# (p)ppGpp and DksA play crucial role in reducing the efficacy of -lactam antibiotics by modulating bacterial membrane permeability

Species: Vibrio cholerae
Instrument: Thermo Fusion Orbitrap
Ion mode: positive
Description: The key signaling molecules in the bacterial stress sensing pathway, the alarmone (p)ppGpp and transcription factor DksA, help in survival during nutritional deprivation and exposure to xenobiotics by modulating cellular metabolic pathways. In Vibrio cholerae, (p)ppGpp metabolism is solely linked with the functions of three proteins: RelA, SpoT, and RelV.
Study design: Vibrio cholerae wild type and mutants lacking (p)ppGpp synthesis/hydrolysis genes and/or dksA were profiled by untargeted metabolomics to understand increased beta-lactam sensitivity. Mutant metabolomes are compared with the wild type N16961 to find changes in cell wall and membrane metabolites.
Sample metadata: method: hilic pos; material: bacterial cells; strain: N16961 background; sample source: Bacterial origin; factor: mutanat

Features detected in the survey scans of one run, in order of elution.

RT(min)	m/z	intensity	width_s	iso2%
1.70	796.784	5.0e4	7	-
1.70	798.782	4.9e4	7	-
1.70	779.849	4.6e4	5	-
1.70	771.861	3.7e4	7	-
1.70	794.788	3.6e4	7	-
1.70	122.081	3.0e4	27	-
1.70	241.155	2.3e4	23	-
1.70	781.847	2.3e4	5	-
1.70	800.779	2.3e4	7	-
1.70	738.952	2.1e4	9	-
1.70	736.955	1.8e4	7	-
1.70	792.790	1.8e4	9	-
1.70	430.961	1.7e4	9	-
1.70	740.949	1.6e4	9	-
1.70	761.878	1.5e4	5	-
1.70	334.764	1.3e4	14	-
1.70	349.055	8.4e3	7	-
1.70	537.166	7.0e3	32	-
1.70	215.125	6.7e3	25	-
1.70	402.212	6.4e3	21	-
1.70	276.254	6.1e3	41	-
1.70	448.254	6.1e3	44	-
1.70	502.244	5.6e3	21	-
1.70	306.243	5.3e3	32	-
1.73	750.932	5.1e4	9	-
1.73	760.917	2.4e4	11	-
1.73	346.332	2.0e4	9	-
1.73	301.114	1.8e4	12	-
1.73	573.988	1.8e4	12	-
1.73	575.986	1.3e4	18	-
1.73	663.454	1.1e4	27	-
1.73	646.439	9.6e3	9	-
1.73	340.125	9.0e3	27	-
1.73	269.099	7.4e3	21	-
1.73	895.003	6.8e3	21	-
1.73	685.204	5.2e3	30	-
1.73	264.253	5.2e3	27	-
1.76	734.993	2.2e4	44	-
1.76	574.987	1.9e4	14	-
1.76	681.484	1.2e4	25	-
